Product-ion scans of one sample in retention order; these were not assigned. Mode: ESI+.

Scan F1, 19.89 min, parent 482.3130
mz         INTENSITY
---------------------
464.3582   999
341.3110   220
465.3404   108
339.3050   63
462.3673   49
340.2711   46

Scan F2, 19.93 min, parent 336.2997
mz         INTENSITY
---------------------
319.2804   999
301.2509   679
318.2951   211
254.1880   87
238.2511   83
252.3113   72
240.2851   69
123.1639   51
293.2318   49
170.1330   48
114.1069   48
224.1527   46
184.1680   45
277.2463   42

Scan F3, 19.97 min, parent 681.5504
mz         INTENSITY
---------------------
623.4911   999
292.1714   436
649.5326   71
622.3453   69
226.1556   67
621.3854   66
308.2366   65
541.5764   53
663.3209   51
605.5343   51
638.2867   47
540.5084   47
497.0803   42
636.3543   41

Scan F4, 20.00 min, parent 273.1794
mz         INTENSITY
---------------------
273.1824   999
255.1607   240
244.8028   190
242.8818   152
188.9421   137
201.0777   77
227.0364   54
143.0415   22

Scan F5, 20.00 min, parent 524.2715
mz         INTENSITY
---------------------
524.2715   999
463.2188   889
273.1796   298
167.9793   226
274.1828   114
184.0729   96
104.1069   48

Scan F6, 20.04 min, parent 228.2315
mz         INTENSITY
---------------------
210.2286   999
211.2119   554
198.2437   281
186.1292   249
135.1801   216
172.2207   192
182.2046   184
192.1882   169
193.1748   159
150.1205   148
170.1090   113
88.0987    91
112.0727   88
151.1911   77
143.1554   67
175.2240   62
116.0854   60
200.0985   51
178.0861   45
121.0925   44

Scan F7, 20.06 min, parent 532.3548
mz         INTENSITY
---------------------
487.3052   999
514.3044   319
431.2063   210
391.3243   121

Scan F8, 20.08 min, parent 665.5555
mz         INTENSITY
---------------------
607.5800   999
647.4165   389
605.1650   249
415.0557   232
524.4104   200
525.4344   176
578.2464   156
463.2034   119
480.5377   103
609.4576   100
215.0625   87
621.6893   87
184.0534   84
313.1303   79
380.3030   73
567.4262   73
491.3694   68
579.3617   68
552.4437   63
503.4925   61
656.3444   60
311.0604   54

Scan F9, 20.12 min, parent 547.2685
mz         INTENSITY
---------------------
491.2387   999
220.9329   298
529.4727   226
530.4890   168
164.9488   112
433.1584   100
489.3875   90
502.3524   65
487.4576   57
301.2365   55
441.3522   52
484.2748   46
234.2088   44
453.4449   40

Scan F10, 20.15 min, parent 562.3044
mz         INTENSITY
---------------------
433.2093   999
506.1822   523
504.3874   452
544.5012   393
501.4747   266
502.4467   196
543.6126   194
517.2407   185
545.4839   175
421.3718   159
503.2370   133
481.4205   91
339.3943   91
506.8473   88
420.3577   82
313.2936   78
550.8923   75
475.0192   73
499.4452   73
312.0754   64
195.0164   63
463.3019   59

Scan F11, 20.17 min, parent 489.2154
mz         INTENSITY
---------------------
433.1759   999
377.0824   464
434.1958   55
471.3974   49

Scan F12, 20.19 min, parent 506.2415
mz         INTENSITY
---------------------
365.3041   999
104.1067   87
447.2804   47

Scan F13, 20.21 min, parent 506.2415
mz         INTENSITY
---------------------
488.5020   999
447.0960   613
450.0497   401
104.0840   382
460.4214   316
487.4210   313
304.3255   301
489.5046   288
333.3081   275
448.1122   186
221.1901   163
167.8957   163
263.8921   140
182.1237   110
408.4153   84

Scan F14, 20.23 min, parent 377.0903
mz         INTENSITY
---------------------
321.0578   999

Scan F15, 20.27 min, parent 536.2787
mz         INTENSITY
---------------------
184.0728   999
435.1585   929
299.0609   807
281.0504   568
149.0445   525
379.0959   419
434.1565   414
378.0938   292
344.9758   289
167.0550   170
244.9966   160
415.0351   130
323.0328   126
322.0311   126
359.0273   114
221.0834   85
247.0007   78
246.0002   73
223.0634   66
377.0909   66
225.0433   64
433.1532   59

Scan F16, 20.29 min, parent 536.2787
mz         INTENSITY
---------------------
435.1858   999
519.1938   787
434.2055   481
518.3249   330
503.1842   259
281.0565   159
184.0862   147
480.3112   123
491.2552   106
433.3092   87
490.3014   40

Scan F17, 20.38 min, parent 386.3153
mz         INTENSITY
---------------------
236.1092   999
320.3403   733
356.1553   650
340.1147   285
184.0488   157

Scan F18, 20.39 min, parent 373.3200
mz         INTENSITY
---------------------
373.3209   999
287.0059   221
187.0956   206
357.0648   192
284.2664   132
332.1887   112
176.0010   96
273.1811   73
233.0810   67
111.0435   62
158.0242   55
279.1833   52
149.1307   52
309.8175   48
236.1794   47
102.0043   41
242.7818   41
107.0502   40
95.0846    40
322.2350   40

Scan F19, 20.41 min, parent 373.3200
mz         INTENSITY
---------------------
187.0543   999
355.2321   684
337.1882   367
287.9980   118
366.1107   112

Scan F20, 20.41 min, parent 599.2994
mz         INTENSITY
---------------------
219.1736   999
163.1112   735
184.0728   588
107.0490   160
185.0762   129
273.1786   59
308.1239   51
104.1069   40

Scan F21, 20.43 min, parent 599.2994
mz         INTENSITY
---------------------
313.3109   999
581.4828   545
325.1294   419
556.3732   365
528.5571   263
273.2629   232
287.2011   209
536.6913   205
393.2226   193
543.3849   174
269.3238   157
582.5486   156
226.1445   151
516.2477   148
348.9304   146
541.2005   139
517.4705   133
246.2021   130
167.0503   124
519.1255   124
183.8771   121
492.4276   121

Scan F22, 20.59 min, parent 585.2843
mz         INTENSITY
---------------------
540.4037   999
567.4700   869
568.2957   412
576.7800   306
522.4338   301
527.5371   253
566.5781   243
539.6331   176
273.1991   169
525.7911   113
524.4858   113
343.2734   112
503.0719   111
339.3470   107
521.4252   90
509.3471   81
511.4436   79
548.4445   77
285.2099   69
529.2683   68
504.3187   67
523.6688   66

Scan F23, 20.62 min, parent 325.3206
mz         INTENSITY
---------------------
108.9973   999
177.0496   967
296.0971   933

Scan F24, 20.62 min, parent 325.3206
mz         INTENSITY
---------------------
307.2755   999
280.3140   916
253.2568   345
279.1419   180
255.1781   166
289.3586   163
265.0864   152
217.2256   151
267.2505   150
123.1354   113
247.2464   101
212.9657   87
165.1036   66
142.1377   61
223.2746   58
276.2491   53
233.2546   45
137.1814   45
269.1516   44
239.2090   42

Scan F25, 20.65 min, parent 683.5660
mz         INTENSITY
---------------------
625.4915   999
294.2772   661
665.5881   331
354.4274   190
280.3106   163
624.5315   160
498.3347   152
210.1451   149
596.3055   145
607.5036   141
172.0659   140
296.2005   139
316.2288   135
192.8566   126
277.2315   117
589.5573   117
585.7151   108
276.2345   94
638.5134   85
623.6555   80
328.3670   80
633.6241   76

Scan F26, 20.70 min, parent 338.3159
mz         INTENSITY
---------------------
321.3232   999
320.2748   585
282.2448   287
303.3320   183
212.0041   163
278.3096   159
158.0452   158
293.3399   146
267.1796   138
197.1865   137
214.0330   133
302.2437   129
264.2822   115
292.2600   103
296.2241   95
279.3471   87
222.2442   82
260.1822   80
221.1821   79
291.3192   78
195.9893   72
242.2657   68

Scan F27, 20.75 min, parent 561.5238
mz         INTENSITY
---------------------
281.2327   999
365.2951   431
282.2009   411
280.1990   365
364.3170   206
543.3910   146
544.3114   94
264.2471   75
501.4610   68
197.0184   66
263.2873   62
487.3664   48
265.2128   48
463.4076   41

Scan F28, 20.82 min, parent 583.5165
mz         INTENSITY
---------------------
565.2997   999
443.2437   990
304.2011   674
442.3047   580
444.0023   482
341.2695   292
287.2394   257
566.3702   145
280.1756   122
523.3167   108
473.1996   107
465.3167   95
269.2391   86
441.2966   72
303.3708   68
431.2071   60
203.1238   56
451.2618   49
431.9770   46
417.2688   46
539.7284   44
486.3698   44

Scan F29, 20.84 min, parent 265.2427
mz         INTENSITY
---------------------
247.2549   999
139.1183   126
245.2240   65
125.1324   50
151.1716   40

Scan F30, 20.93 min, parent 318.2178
mz         INTENSITY
---------------------
208.8996   999
313.6125   228

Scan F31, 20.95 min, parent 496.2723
mz         INTENSITY
---------------------
478.3856   999
184.0868   450
436.3263   107
302.3345   70
217.0706   63
104.1138   45
435.2986   44

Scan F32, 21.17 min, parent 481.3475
mz         INTENSITY
---------------------
421.1926   999
167.9009   90
463.3185   60

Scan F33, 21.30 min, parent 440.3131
mz         INTENSITY
---------------------
268.2905   999
266.2838   721
286.3007   439
267.2870   398
422.2924   340
284.2942   234
366.2657   167
285.2978   157

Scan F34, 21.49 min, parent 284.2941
mz         INTENSITY
---------------------
266.3285   999
267.2815   571
248.3076   492
249.2863   193
239.2094   128
165.2118   88
157.1733   87
139.1058   70
166.1847   65
222.9512   61
114.1287   60
135.0823   52
152.1502   48

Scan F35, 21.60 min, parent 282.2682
mz         INTENSITY
---------------------
265.2228   999
247.1969   477
264.2353   327
246.2101   134

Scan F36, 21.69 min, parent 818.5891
mz         INTENSITY
---------------------
633.6704   999
800.6060   866
677.6765   277
810.2365   178
670.9130   132
733.4006   132
265.2269   121
758.3906   103
775.6641   92
716.5254   91
731.4634   88
598.1940   85
810.9576   84
802.3103   79
459.9353   75
698.5620   70
487.4485   69
553.3889   66
555.3904   63
199.1291   62
714.5256   55
772.5321   54

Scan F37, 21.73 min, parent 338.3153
mz         INTENSITY
---------------------
321.3472   999
320.2894   783
303.3142   279
205.2180   162
268.2152   124
252.1838   117
293.2127   117
267.2181   109
266.2714   94
278.3463   90
296.1540   78
242.1910   78
236.2969   77
226.0001   76
95.0803    61
288.2433   55
156.1982   53
170.1301   52
129.0206   51
163.1471   50
198.2489   49
295.0953   47

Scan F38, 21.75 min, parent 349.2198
mz         INTENSITY
---------------------
332.2253   999
266.1315   432
208.0178   336
331.2352   153
170.0627   94
265.0027   64
207.1407   44

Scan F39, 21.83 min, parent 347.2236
mz         INTENSITY
---------------------
331.2010   999
265.1541   878
207.0760   392
206.0726   369
264.1508   354
209.2088   126
330.1973   95
171.0990   88
170.0960   87
208.2053   72
296.2320   53

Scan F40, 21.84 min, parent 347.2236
mz         INTENSITY
---------------------
331.1962   999
347.2267   399
265.1102   366
206.0261   245
264.1111   215
207.0357   183
330.1839   171
171.0855   70
170.0502   64

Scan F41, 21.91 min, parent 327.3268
mz         INTENSITY
---------------------
250.9850   999
282.3533   314
310.2838   219
175.0022   153
309.1870   101
267.2005   94
271.2293   78
265.2802   67
243.2909   59
255.1712   57
252.0538   56
245.1758   52
281.2370   51
219.1458   51
291.3640   46
217.0482   45
257.2347   44

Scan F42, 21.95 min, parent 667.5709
mz         INTENSITY
---------------------
296.2975   999
609.5816   917
591.5791   607
649.4841   510
294.2113   500
312.1729   276
354.3958   228
370.3276   205
280.3000   196
330.2224   193
547.3461   191
608.3378   188
463.4970   183
650.3864   172
482.5374   169
582.4328   159
527.4674   150
277.2655   143
184.0808   131
279.2756   128
635.3395   123
179.1780   113

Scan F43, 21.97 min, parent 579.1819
mz         INTENSITY
---------------------
499.2201   999
523.1011   567
561.4378   250
500.2686   210
364.2166   142
365.2063   106
390.2689   81
184.1046   79
415.1347   74
560.3601   72
524.1647   72
391.3709   68
443.1505   64
239.1556   50
481.5398   47
437.3781   47
517.2993   47
373.0267   45
335.2482   45
279.1153   42
526.6764   41
241.1978   40

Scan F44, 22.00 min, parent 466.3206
mz         INTENSITY
---------------------
294.3061   999
292.2996   586
312.3166   489
293.3029   396
448.3085   237
310.3100   210
466.3190   191
311.3133   174
392.2820   158

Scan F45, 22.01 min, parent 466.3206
mz         INTENSITY
---------------------
448.3242   999
447.3514   381
311.3071   120
310.3028   84
423.2515   58
446.4000   48
449.3413   47

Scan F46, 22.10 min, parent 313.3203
mz         INTENSITY
---------------------
205.0779   999
295.2677   976
296.3132   725
239.1546   608
211.1914   486
91.0610    358
241.1667   291
188.1545   226
267.1140   223
253.1182   204
257.1743   179
271.1738   175
128.9311   174
213.0313   163
280.8969   155
205.7968   148
111.1351   145
229.2021   138
255.1206   133
285.2690   130
191.1192   119
230.0168   114

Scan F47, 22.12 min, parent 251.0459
mz         INTENSITY
---------------------
233.2199   999
175.0317   198
149.0062   160
133.1619   153
187.1480   152
153.0024   107
139.0538   100
96.9993    87
208.1374   83
166.9834   52
127.0609   47
233.9099   41

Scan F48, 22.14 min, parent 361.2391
mz         INTENSITY
---------------------
344.2049   999
278.2121   347
206.0489   307
170.1413   83
268.2782   56
291.1938   44
158.1405   43

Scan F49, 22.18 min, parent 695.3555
mz         INTENSITY
---------------------
637.4108   999
678.4632   269
511.4492   139
679.6069   117
661.5634   100
638.4979   91
660.5195   72
611.3890   71
640.4977   57
646.6062   57
642.6918   42
624.9705   41
555.5475   41

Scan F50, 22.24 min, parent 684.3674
mz         INTENSITY
---------------------
583.2478   999
527.1856   387
582.2455   334
526.1840   296
639.3098   187
394.0881   141
469.1056   93
525.1426   76
659.9589   68
338.0278   63
414.0514   60
390.8886   58
518.8987   56
619.4468   55
386.3176   55
232.9333   53
195.2004   53
236.2352   52
185.9256   48

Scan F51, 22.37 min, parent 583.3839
mz         INTENSITY
---------------------
527.1856   999
395.0910   293
526.1829   255
394.0889   252
471.1228   186
338.0265   156
339.0278   156
337.0231   130
393.0849   103
470.1197   93
147.1165   46

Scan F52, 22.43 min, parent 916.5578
mz         INTENSITY
---------------------
581.2415   999
637.3036   282
525.1801   224
184.0732   70
393.0869   59

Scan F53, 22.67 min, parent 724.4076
mz         INTENSITY
---------------------
706.4255   999
707.1409   993
663.9119   925
680.6427   794
500.4433   780
691.6919   597
665.5623   570
667.3395   542
705.5052   536
485.3057   488
627.5999   465
486.3463   398
682.3356   387
600.5071   371
625.5078   286
303.2214   286
582.3895   284
583.5326   256
453.3371   250
599.4763   168
626.4820   109

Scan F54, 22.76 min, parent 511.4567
mz         INTENSITY
---------------------
511.4555   999
493.3327   810
451.3151   170
465.3733   136
466.5140   97
437.3292   80
303.2181   76
359.3221   74
491.2558   67
431.4788   65
168.9335   62
267.2856   59
189.1046   57
392.1632   52
457.2707   51
427.1905   47
494.2505   40
363.4432   38
409.1979   36
434.2760   36
412.3522   33
509.3779   33

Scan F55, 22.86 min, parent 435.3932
mz         INTENSITY
---------------------
171.0869   999
418.3739   779
154.0586   440
322.9296   57
417.4317   41

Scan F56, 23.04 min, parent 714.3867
mz         INTENSITY
---------------------
613.2682   999
669.3307   985
369.1819   548
557.2057   312
313.1195   112
283.1089   45

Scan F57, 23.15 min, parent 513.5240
mz         INTENSITY
---------------------
257.2526   999
258.2604   529

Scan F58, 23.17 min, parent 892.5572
mz         INTENSITY
---------------------
184.0728   999
581.2397   819
709.4633   491
637.2969   448
256.2626   418
636.2913   214
525.1788   207
257.2646   148
833.4454   91
421.3538   68
216.9442   67
395.7004   66
598.7355   64
341.2997   64
177.8772   63
744.0092   62
251.1286   61
543.0672   60
340.3579   57
329.0014   57
117.0010   55

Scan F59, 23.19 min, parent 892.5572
mz         INTENSITY
---------------------
637.3933   999
874.6112   379
833.5394   348
636.4426   83
849.5042   74
856.5306   72
751.5366   62
707.6456   42
875.7875   41
805.7197   41

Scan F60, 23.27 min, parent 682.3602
mz         INTENSITY
---------------------
664.4858   999
342.1929   596
649.4122   355
639.5666   334
623.9407   328
336.3093   200
637.2794   195
398.3449   192
561.9222   183
543.7853   180
638.5172   171
674.1014   163
627.0485   147
648.6251   143
423.2698   139
343.1952   135
622.4489   135
464.2823   119
384.0115   100
584.4985   96
581.4676   82
597.1251   77

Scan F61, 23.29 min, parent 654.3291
mz         INTENSITY
---------------------
635.3010   999
587.7120   467
388.0849   408
342.1604   397
398.8041   392
224.2591   367
567.1979   336
341.3597   305
465.2975   295
550.6409   254
515.4713   244
556.4948   239
326.0380   233
364.2640   232
636.6484   230
269.2357   216
512.3336   210
527.3019   197
325.2075   184
326.8881   178
594.1815   160
202.1212   138

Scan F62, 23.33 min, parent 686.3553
mz         INTENSITY
---------------------
668.4505   999
184.0579   180
642.5201   112
420.1990   106
654.4359   101
534.8675   88
570.4220   64
321.2122   62
573.4612   53
408.2699   50
653.5019   48
346.1325   44
402.0439   43
458.3775   41
409.0746   41

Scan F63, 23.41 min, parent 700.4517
mz         INTENSITY
---------------------
184.0181   999
682.3866   155
559.5406   112
602.6178   72
613.4922   59
601.8815   51
528.4801   49
640.5417   49
639.2830   45
527.4474   45
657.5346   43
683.3433   41

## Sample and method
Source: Mus musculus
Instrument: LTQ Orbitrap Velos
Time: 2 days
Method: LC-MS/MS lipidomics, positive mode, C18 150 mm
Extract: MPLEx chloroform/methanol, lipid phase
Strain: C57BL/6J
Treatment: West Nile virus E218A mutant
Material: brain cortex
Project: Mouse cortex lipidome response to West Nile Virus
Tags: omics, lipidomics, WNV
